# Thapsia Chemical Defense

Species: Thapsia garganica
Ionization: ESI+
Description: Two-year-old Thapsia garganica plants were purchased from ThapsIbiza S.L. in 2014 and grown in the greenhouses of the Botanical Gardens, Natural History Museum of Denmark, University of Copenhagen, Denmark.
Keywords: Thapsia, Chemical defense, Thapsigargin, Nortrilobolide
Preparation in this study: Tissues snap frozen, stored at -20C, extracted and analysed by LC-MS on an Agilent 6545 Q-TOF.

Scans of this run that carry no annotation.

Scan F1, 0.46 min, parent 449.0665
120.9656  7, 167.1234  3
180.9849  5, 185.0419  5
203.0519  33, 241.0072  6
250.9805  5, 282.9957  3
286.9989  5, 295.0026  2
365.1044  100, 365.1969  3
365.3545  1, 365.9752  1
366.1055  4, 381.0778  31
382.0829  2, 403.0605  7

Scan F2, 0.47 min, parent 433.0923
116.9923  23, 122.9861  6
150.9831  9, 163.9900  11
164.9995  7, 176.9995  33
177.0364  2, 185.0418  35
192.9948  18, 200.9985  15
202.2585  4, 203.0531  100
203.1277  4, 203.1849  2
207.0042  9, 219.0096  9
227.0218  2, 365.1057  45

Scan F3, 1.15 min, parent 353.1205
93.0304  100, 93.0883  2
110.9776  49, 110.9957  12
111.0320  4, 117.0318  20
131.0467  79, 131.1047  3
131.1179  3, 133.0281  18
160.9902  97, 161.0553  15
161.0677  14, 182.9279  54
189.8638  64, 196.9134  33
206.8992  26

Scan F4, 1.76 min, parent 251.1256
71.0469  10, 83.0486  57
83.0887  5, 93.0687  80
93.1212  5, 109.0993  96
109.1462  5, 110.9753  52
125.0584  17, 151.0747  8
163.1095  100, 163.1441  8
168.9338  63, 177.1275  19
191.1315  22, 192.0313  40
192.0564  5, 219.1131  39

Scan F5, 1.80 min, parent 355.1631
138.0890  4, 160.0387  2
175.0605  4, 176.0662  2
188.0661  4, 200.0677  5
202.0842  26, 203.0908  41
204.1138  2, 231.9058  6
239.1411  3, 254.1160  4
256.0242  2, 291.1039  3
311.0928  3, 323.1583  2
339.2178  4, 355.1623  100

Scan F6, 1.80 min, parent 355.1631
56.0212  100, 57.0681  9
69.0332  52, 81.0331  31
109.0997  22, 110.9744  60
131.0822  26, 133.1558  52
160.9895  53, 162.8252  52
165.0243  100, 192.8661  70
201.9837  22, 208.9284  90
227.1022  7, 273.0811  45
294.0648  8, 329.0507  23

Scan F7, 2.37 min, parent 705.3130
93.0691  1, 332.1697  2
494.2261  1, 534.1937  3
552.2334  5, 553.2388  3
554.2484  41, 554.5630  1
555.2532  3, 623.2535  3
641.2594  45, 641.3795  1
642.2595  1, 655.2690  3
673.2855  17, 674.2494  1
674.2874  4, 705.3112  100

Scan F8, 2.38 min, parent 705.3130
91.0534  4, 227.0999  4
479.0602  4, 504.2106  11
538.2089  5, 552.2319  18
553.2412  51, 554.2492  100
555.2531  8, 591.2180  3
623.2520  3, 630.2797  4
641.2595  98, 642.2574  10
655.2691  3, 673.2866  15
687.1276  3, 705.3127  4

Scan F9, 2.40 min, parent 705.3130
91.0380  3, 264.0810  3
504.1551  2, 515.4027  5
519.7593  5, 520.2108  3
552.2367  4, 553.2409  6
554.2513  46, 554.3376  2
555.2499  4, 589.8852  3
639.2156  2, 641.2602  57
655.2432  5, 673.2870  14
687.2178  2, 705.3123  100

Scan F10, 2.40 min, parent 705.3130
177.0901  5, 278.1514  5
307.1626  6, 400.1643  4
504.2119  19, 530.2450  4
536.2382  4, 538.2153  9
552.2310  17, 553.2427  63
554.2488  100, 555.2521  8
641.2598  48, 661.2454  4
673.2864  17, 673.3149  15
678.2217  6, 687.2591  5

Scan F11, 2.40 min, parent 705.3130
152.0703  18, 152.1056  29
253.1340  21, 368.1447  14
444.1934  15, 451.2137  16
479.2114  20, 488.1796  33
504.2119  73, 520.2034  16
525.2063  19, 536.2366  41
537.2099  16, 537.2444  18
538.2169  100, 553.2416  54
554.2509  17, 623.2433  20

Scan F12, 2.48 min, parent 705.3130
100.9900  10, 461.1884  8
499.3370  6, 504.2110  12
542.6780  8, 552.2340  23
553.2388  16, 554.2502  51
573.2032  7, 598.2552  6
623.2498  14, 630.2845  13
637.9503  7, 641.2618  100
672.2352  6, 672.2788  12
673.2428  7, 673.2803  19

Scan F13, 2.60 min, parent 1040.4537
111.0407  1, 195.0772  2
196.0809  1, 344.1528  1
371.1461  15, 372.1505  7
431.1660  2, 432.1735  1
471.1971  4, 472.2013  3
531.2202  86, 531.3351  3
532.2230  100, 532.3345  3
533.2286  2, 1040.4514  6

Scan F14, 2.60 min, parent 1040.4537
111.0047  13, 111.0410  18
173.0952  7, 195.0775  74
196.0809  22, 239.1036  12
240.1064  6, 265.0832  4
283.0945  17, 284.0959  5
327.1562  4, 371.1463  100
372.1494  67, 431.1674  6
471.1968  13, 472.2018  14
531.2203  16, 532.2232  17

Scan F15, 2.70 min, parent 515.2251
83.0102  14, 111.0044  5
111.0415  45, 157.1011  16
179.0827  48, 180.0851  3
239.1041  5, 249.0884  55
249.1689  2, 250.0912  2
267.0989  28, 267.1331  9
327.1566  100, 327.2481  3
328.1598  4, 355.1506  18
415.1724  7, 515.2259  3

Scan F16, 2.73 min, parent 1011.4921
83.0095  37, 111.0043  7
111.0408  100, 111.0947  3
142.0771  3, 157.1001  35
179.0827  63, 179.1474  2
180.0871  2, 239.1033  6
249.0884  92, 249.1671  2
250.0914  3, 267.0989  25
267.1339  12, 327.1562  52
355.1508  17, 415.1730  5

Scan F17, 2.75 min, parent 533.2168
83.0092  13, 127.0125  21
141.0208  19, 157.1000  100
158.1036  11, 186.9903  12
195.0778  79, 201.0422  16
215.0222  12, 229.0735  20
239.0692  6, 255.0678  17
255.0990  9, 265.0620  31
283.0994  39, 283.1248  15
297.1134  32, 343.1318  39

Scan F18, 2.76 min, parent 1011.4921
111.0413  1, 179.0825  2
249.0883  2, 327.1569  16
355.1512  4, 415.1725  2
517.2415  100, 518.2456  4
1011.4932  19

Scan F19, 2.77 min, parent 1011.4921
83.0097  42, 111.0047  9
111.0413  97, 111.0947  4
157.1005  35, 179.0828  77
179.1485  2, 180.0858  2
239.1033  10, 249.0888  100
250.0915  3, 267.0987  19
267.1343  16, 327.1562  71
327.2473  2, 328.1596  3
355.1512  13, 415.1727  6

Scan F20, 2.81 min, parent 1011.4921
111.0415  4, 179.0818  2
239.1011  1, 249.0869  5
267.1349  2, 327.1562  16
328.1606  1, 355.1509  3
415.1747  1, 517.2416  100
517.3516  3, 518.2466  5
518.6271  1, 977.2661  1
1011.4914  20

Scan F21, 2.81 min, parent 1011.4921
83.0102  4, 111.0049  4
111.0411  11, 157.0986  2
179.0827  19, 249.0891  33
250.0877  2, 267.0980  10
267.1351  10, 327.1565  100
328.1578  3, 355.1522  20
356.1530  2, 415.1732  6
517.2407  100, 517.3510  2
518.2451  3, 905.4523  1

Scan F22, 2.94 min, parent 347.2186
73.0275  65, 73.0525  5
129.0678  14, 147.0816  68
171.0640  13, 175.9112  25
186.0833  100, 227.0343  72
269.0849  27

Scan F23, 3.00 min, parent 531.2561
83.0101  25, 111.0051  7
125.0565  84, 125.1130  2
142.0773  6, 157.1007  39
179.0827  38, 239.1059  4
245.1177  2, 249.0882  100
249.1517  4, 250.0922  5
267.0991  9, 281.1517  9
299.9668  3, 341.1723  7
347.1144  3, 369.1671  10

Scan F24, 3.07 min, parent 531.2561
83.0092  14, 111.0401  2
125.0569  31, 157.0995  10
179.0814  12, 239.1016  6
249.0888  39, 267.0983  11
267.1319  3, 275.1979  2
281.1477  5, 327.1562  5
341.1720  100, 369.1675  11
380.1656  2, 429.1896  2
522.1965  3, 531.2571  14

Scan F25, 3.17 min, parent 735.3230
257.1275  21, 464.2097  11
508.2106  17, 540.2619  14
546.2626  14, 551.2217  43
552.2287  29, 552.4993  12
571.2777  25, 582.2453  14
584.2540  20, 612.2568  30
627.2745  15, 639.2449  100
671.2700  58, 703.2774  23
717.2996  21, 717.4385  13

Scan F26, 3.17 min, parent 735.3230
89.0599  18, 221.0821  24
269.1649  24, 287.1355  21
434.1263  19, 457.1331  15
462.1926  24, 463.1836  15
474.1617  15, 480.1694  24
506.9485  21, 508.1698  14
515.2103  18, 536.2025  100
537.2082  47, 563.2249  16
597.2309  21, 640.2490  29

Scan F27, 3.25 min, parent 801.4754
111.1134  3, 140.0663  3
357.3456  1, 366.1931  1
475.1772  2, 507.2629  2
508.2644  2, 580.4111  1
595.6030  1, 689.1969  6
689.2769  1, 703.4566  2
726.3149  3, 753.2126  1
769.2760  2, 769.3592  1
796.2022  2, 801.4752  100

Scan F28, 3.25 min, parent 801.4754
175.1055  7, 221.0824  7
227.1471  7, 315.1032  6
376.1448  4, 461.2523  5
469.6748  10, 482.2114  4
491.2585  4, 497.1913  8
507.2562  10, 535.2842  12
576.1755  8, 608.2217  3
705.2291  4, 737.2369  4
769.8731  5, 801.4772  100

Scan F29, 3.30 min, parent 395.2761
45.0324  100, 45.0619  8
51.9385  42, 131.0000  31
333.9716  34, 334.0207  3
356.0716  59, 356.1320  5

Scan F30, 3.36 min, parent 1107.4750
71.0492  7, 83.0488  53
143.0875  7, 147.0786  16
193.0357  6, 193.0824  53
231.1011  20, 253.0837  23
291.1223  14, 341.1366  100
353.1343  11, 401.1968  11
429.1509  17, 441.1884  40
501.2087  7, 529.2040  56
541.2402  34, 601.2611  28

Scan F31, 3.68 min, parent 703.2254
89.0587  1, 133.0838  1
261.1129  1, 498.1841  1
585.1917  1, 585.2316  1
585.2663  1, 629.1857  1
644.2175  1, 667.2740  1
671.1862  1, 685.2429  1
685.4344  1, 686.7675  1
694.6404  1, 696.2377  1
699.1835  1, 703.2250  100

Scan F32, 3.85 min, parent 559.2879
83.0093  10, 111.0036  2
111.0411  39, 112.0438  2
179.0826  29, 249.0879  39
250.0882  2, 267.0971  9
267.1345  6, 268.2131  4
282.0511  5, 327.1559  100
327.2503  3, 328.1593  15
355.1506  13, 356.0702  5
415.1734  5, 559.2885  13

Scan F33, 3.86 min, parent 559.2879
83.0095  75, 111.0052  25
111.0410  89, 141.0698  9
157.0997  34, 179.0827  100
180.0846  6, 223.1064  8
225.0611  6, 239.1004  9
249.0878  89, 249.1466  5
267.1004  11, 267.1344  16
284.0475  7, 327.1564  34
355.1476  11, 356.1533  5

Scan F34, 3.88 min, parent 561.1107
97.0293  52, 97.0430  13
157.0994  80, 157.1662  4
158.0997  56, 158.1548  2
217.0342  14, 272.1429  8
333.2065  10, 514.0809  19
515.3188  100, 515.4137  9
515.4579  4, 558.0450  20
558.7954  16, 561.1087  90

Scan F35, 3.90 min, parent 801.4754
67.0536  1, 103.0866  1
123.0783  1, 185.0421  1
213.0903  1, 241.1568  1
243.0809  1, 307.2253  1
333.2014  6, 335.2215  1
453.2103  1, 491.2610  28
492.2649  3, 520.2911  1
523.2513  2, 551.2825  5
646.2416  1, 801.4747  100

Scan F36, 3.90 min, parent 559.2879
111.0029  9, 111.0414  19
157.0984  8, 179.0834  14
186.2194  7, 224.0641  8
249.0883  53, 267.1361  6
268.0982  5, 279.1570  4
284.0536  6, 327.1564  100
328.1573  4, 355.1524  17
358.0667  8, 359.0571  4
415.1715  16, 559.2877  17

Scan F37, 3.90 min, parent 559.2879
81.0684  19, 83.0099  86
111.0054  29, 111.0401  100
157.1016  54, 159.0754  25
179.0824  68, 223.1085  10
224.0601  19, 227.0562  11
238.1445  10, 239.1049  8
249.0884  34, 250.0911  10
267.0938  23, 327.1538  12
355.1496  9, 559.2800  12

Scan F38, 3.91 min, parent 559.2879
74.0453  8, 123.0804  26
123.1201  2, 133.0633  12
142.0777  21, 157.1000  100
157.1490  7, 171.1138  3
175.1112  20, 207.2221  6
207.2411  2, 209.0368  9
210.0121  5, 272.9729  14
282.0563  12, 351.3765  7
397.1919  19, 494.1191  3

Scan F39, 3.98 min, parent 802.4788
85.0273  3, 93.0691  3
95.0830  2, 97.0266  2
140.0658  2, 246.1175  2
307.2235  2, 333.2011  9
334.2061  5, 489.7507  2
491.2605  12, 492.2636  12
496.8801  1, 521.2278  1
524.2491  2, 552.2895  3
589.1732  2, 802.4767  100

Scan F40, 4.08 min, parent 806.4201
42.0318  2, 57.0698  1
88.0750  9, 140.0659  3
155.1092  4, 162.0928  4
270.2788  100, 270.7331  2
271.2663  2, 271.2821  1
278.9460  1, 318.0856  2
344.3002  8, 348.2271  2
552.4943  1, 577.2374  1
806.4202  46

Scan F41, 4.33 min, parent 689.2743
64.9776  4, 471.1999  4
499.1950  5, 516.1984  35
528.1622  5, 530.2183  5
539.1910  11, 543.1876  100
544.1907  8, 571.2187  26
574.2064  4, 587.2132  19
597.1960  5, 615.2075  28
629.2254  10, 630.2327  67
630.3185  4, 631.2346  8

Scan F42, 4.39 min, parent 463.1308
73.0466  15, 74.0461  1
149.0448  19, 207.0317  32
208.0319  3, 223.0633  89
223.1385  3, 224.0628  3
265.0201  5, 266.9996  18
281.0512  100, 281.1347  3
281.2852  1, 282.0505  7
297.0815  7, 324.9889  1
341.0181  6, 355.0692  28

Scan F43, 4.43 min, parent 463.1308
73.0464  12, 149.0445  20
207.0316  25, 208.0325  1
223.0633  70, 223.1364  3
224.0635  3, 265.0195  3
266.9986  15, 281.0510  100
282.0509  6, 297.0817  6
341.0175  6, 355.0690  28
371.1006  1

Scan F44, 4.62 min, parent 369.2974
68.0213  88, 68.0461  8
68.0717  2, 118.9158  43
184.2063  100, 278.7380  3
300.1560  47

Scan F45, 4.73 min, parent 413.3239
77.0399  61, 213.0019  97
292.0658  12, 410.9273  23
413.3273  100

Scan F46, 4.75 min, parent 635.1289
64.8856  4, 125.0950  17
125.1273  1, 144.0914  16
144.1229  2, 144.1559  1
192.9581  13, 268.0032  2
284.0539  10, 284.1126  1
314.9683  1, 375.0846  5
488.4127  2, 563.2242  10
577.2449  5, 631.9000  7
631.9307  3, 635.1302  100

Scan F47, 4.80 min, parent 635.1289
57.0701  31, 158.9643  10
159.1182  30, 209.0282  7
344.9231  16, 388.1297  16
461.2260  12, 484.9727  7
488.2148  7, 489.1917  22
490.1873  13, 499.2089  11
547.2307  16, 559.2282  10
559.7307  12, 575.2319  14
585.3679  10, 635.1260  100

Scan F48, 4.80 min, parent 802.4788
113.1305  2, 184.0713  3
201.1134  4, 243.0858  4
305.1707  3, 428.1599  3
511.2533  4, 519.2927  6
520.2955  10, 675.3715  16
676.3250  5, 676.3729  100
676.4775  3, 676.5075  3
677.3821  3, 677.7029  3
716.3932  3, 802.4754  11

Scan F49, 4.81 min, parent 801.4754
92.0584  2, 397.1496  2
411.1566  1, 469.1710  3
497.3281  1, 519.2937  1
535.2901  2, 566.2627  2
570.2591  1, 674.3594  1
674.3938  1, 675.3713  37
675.7908  1, 676.3754  3
692.3762  1, 755.4338  2
783.4326  1, 801.4756  100

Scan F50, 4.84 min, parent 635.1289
207.0296  12, 433.2000  16
435.2150  27, 442.1760  17
460.2261  36, 469.2011  27
473.1948  18, 474.2035  23
489.1906  50, 502.2010  17
515.2073  39, 516.2201  37
520.2460  38, 575.2287  100
576.2327  15, 617.1104  21
617.2364  15, 635.1291  77

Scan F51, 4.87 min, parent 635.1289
219.1356  1, 240.1209  1
358.4191  2, 358.6685  1
411.0893  1, 520.2431  1
523.4025  1, 575.2223  1
620.5793  2, 631.1854  1
631.9398  1, 635.1288  100

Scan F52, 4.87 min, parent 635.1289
105.0663  11, 134.1052  9
285.1695  7, 331.1584  15
383.1671  5, 390.1816  4
461.2343  5, 477.1908  6
488.2162  17, 501.1900  13
505.2275  6, 515.2054  16
516.2162  9, 547.2277  16
560.2101  4, 575.2274  18
576.2434  14, 635.1296  100

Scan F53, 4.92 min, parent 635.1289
73.0464  3, 97.0643  14
118.0883  5, 258.0496  9
283.1526  28, 283.2005  4
283.2399  2, 293.2780  4
460.2173  6, 489.1871  33
489.2314  4, 501.1883  24
516.2209  8, 548.1307  6
548.8267  7, 575.2324  13
576.2305  14, 635.1284  100

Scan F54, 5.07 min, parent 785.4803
313.1636  2, 395.2242  2
507.2559  1, 605.3684  3
625.2838  2, 684.3043  1
739.2425  1, 741.3940  1
767.4865  1, 780.3605  1
781.3441  1, 781.4630  1
785.4806  100

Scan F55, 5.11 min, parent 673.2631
43.0173  2, 169.0840  3
495.2745  2, 523.1747  24
524.1793  7, 525.1819  3
541.1840  36, 555.2031  7
556.2081  35, 557.2068  3
559.2329  2, 599.2231  23
641.2382  10, 642.2450  100
643.2484  20, 643.9959  2
644.2660  3, 673.2641  87

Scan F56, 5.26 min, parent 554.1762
73.0465  9, 207.0326  4
223.0641  40, 223.1384  2
224.0641  2, 266.9992  11
281.0512  17, 297.0825  6
341.0187  3, 355.0702  100
356.0710  6, 371.1014  40
372.1022  4, 429.0873  3

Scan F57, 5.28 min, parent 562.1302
136.8175  3, 145.1006  41
145.1348  4, 217.0365  3
315.0493  40, 315.1346  2
401.4607  21, 414.4449  5
540.6803  5, 562.1257  100

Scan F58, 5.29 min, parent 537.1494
73.0471  18, 147.0664  2
206.9951  1, 207.0325  8
213.0901  1, 221.0831  1
223.0635  24, 223.1210  1
266.9997  22, 281.0513  16
297.0859  3, 341.0157  4
355.0703  100, 355.1628  3
356.0697  12, 371.1015  14
415.0383  3

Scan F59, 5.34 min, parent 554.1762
73.0464  8, 207.0322  6
223.0638  47, 223.1371  1
224.0637  2, 266.9992  19
281.0515  23, 282.0551  3
297.0809  5, 341.0198  4
355.0705  100, 355.1623  3
355.1883  1, 356.0700  10
371.1017  44, 371.1948  1
372.1034  5, 429.0889  6

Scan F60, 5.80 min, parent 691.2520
59.0597  17, 145.0663  19
217.0822  20, 257.0993  85
324.1112  24, 405.2397  57
505.3604  22, 584.2980  67
600.2268  53, 604.2508  64
605.2807  32, 616.2227  31
623.2783  48, 631.2589  69
631.5954  37, 632.2374  100
632.4040  43, 688.1086  45

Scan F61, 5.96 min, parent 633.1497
60.0446  7, 73.0467  8
74.0493  2, 97.0074  1
191.1382  4, 207.0291  3
223.0607  2, 268.9917  2
270.9976  2, 283.0471  4
283.0769  1, 285.0453  2
286.0477  1, 292.2038  4
358.0708  1, 628.9717  2
629.1038  2, 633.1503  100

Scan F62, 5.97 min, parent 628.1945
73.0465  8, 149.0446  4
207.0310  3, 223.0637  35
224.0638  3, 266.9986  7
281.0507  17, 297.0820  10
341.0171  13, 355.0705  100
355.1624  3, 356.0703  7
371.1012  78, 371.1975  3
372.1025  6, 429.0885  24
445.1196  15, 446.1230  2

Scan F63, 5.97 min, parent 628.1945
45.0146  3, 73.0466  100
73.0883  4, 73.1001  2
147.0652  9, 149.0447  4
207.0322  52, 221.0834  3
223.0635  29, 265.0181  4
266.9995  81, 267.0812  2
268.0005  3, 281.0510  53
324.9863  4, 341.0180  30
355.0700  34, 356.0700  4

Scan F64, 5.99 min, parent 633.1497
73.0462  3, 75.0433  9
210.0294  2, 227.0553  1
268.9938  2, 269.9955  4
270.0245  1, 270.9945  4
281.0508  1, 282.0495  3
283.0486  3, 285.0456  1
344.0142  1, 345.0156  1
357.0646  1, 360.0706  1
434.0781  3, 633.1502  100

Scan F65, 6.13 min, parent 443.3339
107.0846  3, 440.7077  1
443.3384  100

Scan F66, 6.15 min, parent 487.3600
114.8779  3, 127.9625  2
206.9491  2, 303.7383  4
305.1619  1, 469.3103  11
469.4037  1, 484.9752  1
485.1807  1, 487.3602  100

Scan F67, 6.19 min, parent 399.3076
43.0523  42, 43.0629  9
56.9454  16, 110.8831  22
229.1243  28, 311.1793  14
399.3062  100

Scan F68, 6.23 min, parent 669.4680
135.9491  1, 297.2924  1
333.2076  1, 337.2699  1
352.2172  2, 380.2328  2
552.7614  1, 563.0659  1
572.2385  2, 602.3727  1
651.5336  1, 665.1966  1
665.8036  1, 667.1772  1
669.4695  100

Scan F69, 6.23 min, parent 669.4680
101.0696  9, 135.1147  8
200.1534  9, 312.2963  4
333.2049  17, 334.1594  3
349.2158  4, 389.2296  12
389.2498  6, 389.8892  3
400.9850  5, 557.3723  6
559.0184  3, 571.3914  3
587.3849  5, 617.4084  8
646.4236  14, 669.4696  100

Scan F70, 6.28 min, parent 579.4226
91.0755  2, 97.0263  1
129.0529  1, 249.9085  2
251.1199  1, 266.1672  1
267.1545  2, 267.1719  1
361.2378  2, 395.4760  1
415.3218  2, 433.9322  1
444.1795  1, 576.0908  1
576.5473  1, 579.4229  100

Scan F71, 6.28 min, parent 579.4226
43.0542  76, 54.0632  6
71.0840  15, 111.0794  32
133.0617  26, 167.1416  35
219.2074  47, 267.1566  57
267.2460  4, 267.9657  9
323.1812  100, 323.2344  6
349.1893  7, 404.3489  30
544.0317  12, 547.4122  24
552.2718  22, 579.4249  74

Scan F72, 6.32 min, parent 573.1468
69.0690  100, 104.8839  18
147.0642  88, 147.0963  9
147.1236  5, 220.0555  14
401.1937  25, 469.3127  94
483.3639  5, 484.7473  5
513.3854  57, 513.4791  2
513.5026  2

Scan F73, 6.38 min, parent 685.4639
40.9605  1, 67.0536  1
82.0732  2, 101.0588  2
137.0596  1, 139.1460  1
231.1772  2, 277.1776  2
278.1813  1, 323.3029  1
324.0560  1, 337.2702  1
347.1790  2, 349.1991  52
350.2014  8, 405.2252  17
629.4742  1, 685.4655  100

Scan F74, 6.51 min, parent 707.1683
46.0653  2, 72.9374  1
74.0456  2, 75.0420  1
267.9994  3, 270.9914  3
284.0440  2, 285.0430  1
286.0461  2, 343.0120  2
344.0143  1, 358.2824  1
447.8234  1, 518.1358  1
575.9827  1, 663.3867  1
702.8983  1, 707.1686  100
